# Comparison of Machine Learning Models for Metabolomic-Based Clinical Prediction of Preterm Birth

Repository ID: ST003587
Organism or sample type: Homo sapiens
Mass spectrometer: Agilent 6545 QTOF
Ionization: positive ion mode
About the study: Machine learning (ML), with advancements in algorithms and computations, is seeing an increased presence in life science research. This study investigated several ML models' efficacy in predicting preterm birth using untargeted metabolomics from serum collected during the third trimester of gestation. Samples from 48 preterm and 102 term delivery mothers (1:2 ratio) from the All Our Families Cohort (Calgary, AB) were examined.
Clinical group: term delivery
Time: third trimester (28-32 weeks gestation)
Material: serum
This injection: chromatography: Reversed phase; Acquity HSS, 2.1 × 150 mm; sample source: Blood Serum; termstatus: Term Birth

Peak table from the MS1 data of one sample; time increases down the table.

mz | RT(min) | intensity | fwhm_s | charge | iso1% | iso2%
239.124 | 5.90 | 3.4e3 | 6 | 1 | 14 | -
259.151 | 5.90 | 1.4e3 | 4 | - | - | -
465.247 | 5.90 | 6.2e2 | 3 | - | - | -
221.114 | 5.91 | 2.9e3 | 6 | - | - | -
305.134 | 5.91 | 7.9e2 | 4 | - | - | -
285.130 | 5.91 | 6.0e2 | 4 | - | - | -
551.302 | 5.92 | 6.9e2 | 8 | - | - | -
355.125 | 5.93 | 6.6e2 | 3 | - | - | -
179.104 | 5.94 | 3.8e3 | 4 | 1 | 13 | -
343.171 | 5.94 | 7.7e2 | 7 | - | - | -
149.060 | 5.95 | 1.6e3 | 3 | - | - | -
419.260 | 5.96 | 4.3e3 | 8 | 1 | 20 | -
257.113 | 5.96 | 6.7e2 | 3 | - | - | -
625.375 | 5.96 | 1.4e3 | 8 | 1 | 29 | -
279.156 | 5.96 | 8.8e2 | 12 | - | - | -
105.033 | 5.96 | 5.9e2 | 4 | - | - | -
289.140 | 5.97 | 1.7e3 | 4 | 1 | 15 | -
327.176 | 5.97 | 6.3e2 | 3 | - | - | -
152.016 | 5.97 | 1.0e3 | 3 | - | - | -
517.223 | 5.98 | 2.9e3 | 5 | 1 | 22 | -
195.099 | 5.98 | 1.7e3 | 5 | - | - | -
326.192 | 5.98 | 6.7e2 | 3 | - | - | -
139.111 | 5.98 | 6.3e2 | 5 | - | - | -
209.078 | 5.99 | 7.7e2 | 5 | - | - | -
333.143 | 6.00 | 1.6e3 | 3 | - | - | -
144.138 | 6.00 | 1.5e3 | 4 | - | - | -
243.156 | 6.01 | 2.1e3 | 6 | - | - | -
262.141 | 6.01 | 7.6e2 | 4 | - | - | -
338.193 | 6.01 | 3.2e3 | 3 | 1 | 17 | -
249.109 | 6.01 | 1.6e3 | 5 | 1 | 17 | -
283.114 | 6.02 | 1.2e3 | 7 | - | - | -
346.196 | 6.02 | 7.9e2 | 7 | - | - | -
669.401 | 6.02 | 7.4e2 | 8 | - | - | -
217.080 | 6.02 | 6.7e2 | 13 | - | - | -
318.130 | 6.02 | 6.5e2 | 4 | - | - | -
295.150 | 6.02 | 1.3e3 | 7 | - | - | -
389.213 | 6.04 | 6.3e2 | 7 | - | - | -
271.151 | 6.04 | 2.6e3 | 4 | 1 | 11 | -
149.023 | 6.04 | 1.4e3 | 4 | - | - | -
341.155 | 6.04 | 1.1e3 | 7 | - | - | -
295.189 | 6.06 | 1.4e3 | 3 | - | - | -
181.122 | 6.06 | 1.2e3 | 4 | - | - | -
261.108 | 6.06 | 1.2e3 | 5 | - | - | -
368.208 | 6.07 | 9.7e2 | 6 | 2 | 39 | -
352.172 | 6.07 | 8.6e2 | 3 | - | - | -
207.098 | 6.08 | 3.6e3 | 4 | - | - | -
387.198 | 6.08 | 7.0e2 | 7 | - | - | -
163.567 | 6.08 | 6.6e2 | 6 | - | - | -
247.153 | 6.08 | 6.5e2 | 5 | - | - | -
561.250 | 6.09 | 1.3e3 | 4 | 1 | 24 | -
291.118 | 6.09 | 1.1e3 | 5 | - | - | -
229.142 | 6.09 | 3.2e3 | 4 | 1 | 13 | -
317.192 | 6.09 | 1.0e3 | 3 | - | - | -
143.054 | 6.10 | 5.8e2 | 5 | - | - | -
369.150 | 6.11 | 4.4e3 | 6 | 1 | 14 | -
236.126 | 6.11 | 6.7e2 | 4 | - | - | -
315.155 | 6.11 | 2.4e3 | 4 | 1 | 16 | -
337.124 | 6.11 | 7.1e2 | 4 | - | - | -
508.315 | 6.12 | 9.7e2 | 9 | - | - | -
239.088 | 6.12 | 4.0e3 | 4 | 1 | 11 | -
172.133 | 6.12 | 1.8e3 | 4 | - | - | -
287.146 | 6.12 | 7.2e2 | 7 | - | - | -
233.114 | 6.13 | 1.5e3 | 16 | - | - | -
253.140 | 6.13 | 1.1e3 | 8 | - | - | -
390.221 | 6.13 | 7.3e2 | 9 | - | - | -
192.100 | 6.13 | 6.8e2 | 3 | - | - | -
255.120 | 6.14 | 1.2e3 | 4 | - | - | -
231.060 | 6.14 | 6.1e2 | 4 | - | - | -
287.181 | 6.14 | 1.0e3 | 6 | - | - | -
141.554 | 6.16 | 1.5e3 | 3 | - | - | -
185.116 | 6.16 | 1.4e3 | 4 | - | - | -
339.176 | 6.16 | 1.3e3 | 5 | - | - | -
295.114 | 6.16 | 8.6e2 | 7 | - | - | -
164.107 | 6.16 | 8.2e2 | 4 | - | - | -
287.079 | 6.16 | 6.1e2 | 3 | - | - | -
412.234 | 6.17 | 5.9e2 | 7 | - | - | -
256.115 | 6.17 | 6.1e2 | 4 | - | - | -
285.093 | 6.18 | 3.6e3 | 3 | 1 | 11 | -
552.342 | 6.18 | 8.5e2 | 9 | - | - | -
208.094 | 6.19 | 6.9e2 | 3 | - | - | -
147.080 | 6.19 | 6.0e2 | 7 | - | - | -
477.265 | 6.19 | 6.1e2 | 9 | - | - | -
254.971 | 6.19 | 5.9e2 | 3 | - | - | -
551.338 | 6.20 | 4.2e3 | 8 | - | - | -
211.093 | 6.20 | 1.1e3 | 4 | - | - | -
233.076 | 6.20 | 7.8e2 | 4 | - | - | -
232.989 | 6.20 | 6.1e2 | 4 | - | - | -
125.096 | 6.21 | 6.6e2 | 6 | - | - | -
265.140 | 6.22 | 1.1e3 | 29 | - | - | -
318.130 | 6.22 | 9.2e2 | 4 | - | - | -
312.177 | 6.23 | 1.0e3 | 4 | - | - | -
361.218 | 6.23 | 7.8e2 | 3 | - | - | -
302.231 | 6.23 | 4.2e3 | 3 | 1 | 17 | -
249.109 | 6.23 | 1.1e3 | 9 | - | - | -
200.164 | 6.23 | 6.7e2 | 4 | - | - | -
241.140 | 6.24 | 6.8e2 | 8 | - | - | -
595.364 | 6.25 | 3.0e3 | 8 | 1 | 27 | -
305.135 | 6.25 | 1.5e3 | 5 | - | - | -
521.291 | 6.25 | 7.1e2 | 9 | - | - | -
221.114 | 6.26 | 2.9e3 | 9 | - | - | -
237.109 | 6.27 | 3.1e3 | 4 | 1 | 13 | -
180.048 | 6.27 | 1.7e3 | 4 | - | - | -
205.131 | 6.28 | 5.9e2 | 4 | - | - | -
639.390 | 6.30 | 2.1e3 | 8 | 1 | 32 | -
205.083 | 6.30 | 1.2e3 | 4 | - | - | -
355.171 | 6.30 | 7.7e2 | 5 | - | - | -
264.156 | 6.30 | 8.1e2 | 3 | - | - | -
303.119 | 6.31 | 3.6e3 | 4 | 1 | 16 | -
281.135 | 6.31 | 1.6e3 | 6 | - | - | -
267.119 | 6.32 | 3.2e3 | 4 | 1 | 12 | -
242.174 | 6.32 | 9.7e2 | 3 | - | - | -
105.033 | 6.32 | 9.5e2 | 3 | - | - | -
227.126 | 6.32 | 6.5e2 | 7 | - | - | -
255.120 | 6.32 | 2.5e3 | 3 | 1 | 16 | -
291.119 | 6.32 | 8.8e2 | 4 | - | - | -
285.167 | 6.32 | 7.3e2 | 5 | - | - | -
303.083 | 6.33 | 4.3e3 | 3 | 1 | 13 | -
223.093 | 6.33 | 1.8e3 | 3 | - | - | -
179.104 | 6.34 | 7.8e2 | 7 | - | - | -
149.059 | 6.34 | 6.0e2 | 5 | - | - | -
261.109 | 6.34 | 3.6e3 | 4 | 1 | 12 | -
341.156 | 6.34 | 2.7e3 | 4 | 1 | 18 | -
499.249 | 6.34 | 2.0e3 | 4 | 1 | 26 | -
247.093 | 6.34 | 7.8e2 | 4 | - | - | -
363.215 | 6.35 | 1.8e3 | 4 | 1 | 28 | -
683.417 | 6.35 | 1.2e3 | 9 | - | - | -
326.981 | 6.35 | 8.7e2 | 3 | - | - | -
323.145 | 6.35 | 7.6e2 | 19 | - | - | -
565.317 | 6.35 | 5.8e2 | 10 | - | - | -
353.203 | 6.37 | 1.3e3 | 9 | 2 | 47 | -
399.176 | 6.37 | 1.2e3 | 3 | - | - | -
209.114 | 6.38 | 2.5e3 | 7 | 1 | 15 | -
208.075 | 6.38 | 2.2e3 | 3 | 2 | 24 | -
299.145 | 6.38 | 6.1e2 | 6 | - | - | -
230.175 | 6.38 | 6.9e2 | 4 | - | - | -
252.156 | 6.39 | 3.3e3 | 4 | 1 | 15 | -
609.343 | 6.39 | 6.7e2 | 8 | - | - | -
197.115 | 6.39 | 6.3e2 | 5 | - | - | -
222.146 | 6.39 | 4.2e3 | 8 | 1 | 14 | -
212.164 | 6.39 | 1.0e3 | 3 | - | - | -
279.156 | 6.39 | 1.0e3 | 20 | - | - | -
235.094 | 6.40 | 2.2e3 | 4 | - | - | -
375.216 | 6.40 | 1.3e3 | 8 | 2 | 41 | -
727.442 | 6.40 | 6.1e2 | 8 | - | - | -
202.082 | 6.43 | 6.0e2 | 3 | - | - | -
252.123 | 6.43 | 5.9e2 | 4 | - | - | -
144.138 | 6.43 | 1.1e3 | 4 | - | - | -
285.130 | 6.43 | 7.5e2 | 4 | - | - | -
222.111 | 6.43 | 6.8e2 | 3 | - | - | -
389.249 | 6.44 | 1.9e3 | 6 | 1 | 19 | -
134.096 | 6.44 | 1.3e3 | 4 | - | - | -
397.229 | 6.44 | 1.5e3 | 8 | - | - | -
293.135 | 6.45 | 2.0e3 | 6 | - | - | -
243.156 | 6.45 | 2.5e3 | 4 | 1 | 13 | -
495.218 | 6.46 | 6.8e2 | 3 | - | - | -
195.098 | 6.47 | 1.6e3 | 4 | - | - | -
246.242 | 6.48 | 2.3e3 | 4 | - | - | -
340.208 | 6.48 | 2.0e3 | 3 | 1 | 18 | -
419.242 | 6.49 | 1.2e3 | 8 | 2 | 47 | -
241.104 | 6.49 | 6.4e2 | 5 | - | - | -
433.275 | 6.49 | 1.5e3 | 8 | 1 | 21 | -
367.134 | 6.50 | 3.9e3 | 4 | 1 | 16 | -
339.176 | 6.51 | 2.5e3 | 4 | 1 | 18 | -
192.107 | 6.51 | 1.1e3 | 14 | - | - | -
214.143 | 6.51 | 8.7e2 | 3 | - | - | -
238.177 | 6.52 | 3.6e3 | 3 | 1 | 12 | -
314.231 | 6.52 | 1.1e3 | 4 | - | - | -
302.031 | 6.52 | 7.0e2 | 3 | - | - | -
477.302 | 6.53 | 2.3e3 | 8 | - | - | -
219.174 | 6.53 | 9.5e2 | 4 | - | - | -
441.255 | 6.54 | 1.1e3 | 7 | - | - | -
287.182 | 6.56 | 1.2e3 | 6 | - | - | -
178.099 | 6.57 | 2.2e3 | 3 | 1 | 16 | -
237.145 | 6.57 | 2.1e3 | 8 | - | - | -
291.119 | 6.57 | 7.5e2 | 4 | - | - | -
463.268 | 6.58 | 6.6e2 | 8 | 2 | 50 | -
521.328 | 6.58 | 2.9e3 | 9 | - | - | -
121.088 | 6.58 | 2.1e3 | 4 | - | - | -
205.122 | 6.59 | 1.2e3 | 4 | - | - | -
122.096 | 6.59 | 1.2e3 | 7 | - | - | -
253.140 | 6.59 | 1.0e3 | 7 | - | - | -
267.119 | 6.60 | 1.7e3 | 5 | - | - | -
263.124 | 6.60 | 1.4e3 | 8 | - | - | -
522.331 | 6.60 | 6.5e2 | 11 | - | - | -
264.157 | 6.60 | 6.1e2 | 4 | - | - | -
565.354 | 6.61 | 3.7e3 | 8 | - | - | -
233.114 | 6.61 | 3.4e3 | 5 | 1 | 12 | -
171.138 | 6.61 | 6.2e2 | 3 | - | - | -
261.169 | 6.62 | 8.8e2 | 3 | - | - | -
285.165 | 6.62 | 6.8e2 | 4 | - | - | -
331.208 | 6.63 | 2.1e3 | 6 | 1 | 15 | -
305.134 | 6.63 | 1.4e3 | 5 | - | - | -
566.357 | 6.63 | 7.7e2 | 11 | - | - | -
243.158 | 6.63 | 7.4e2 | 4 | - | - | -
214.143 | 6.64 | 9.4e2 | 4 | - | - | -
352.172 | 6.65 | 2.0e3 | 4 | - | - | -
310.198 | 6.65 | 6.1e2 | 4 | - | - | -
609.380 | 6.65 | 3.3e3 | 9 | - | - | -
281.135 | 6.66 | 1.0e3 | 5 | - | - | -
285.130 | 6.66 | 5.8e2 | 6 | - | - | -
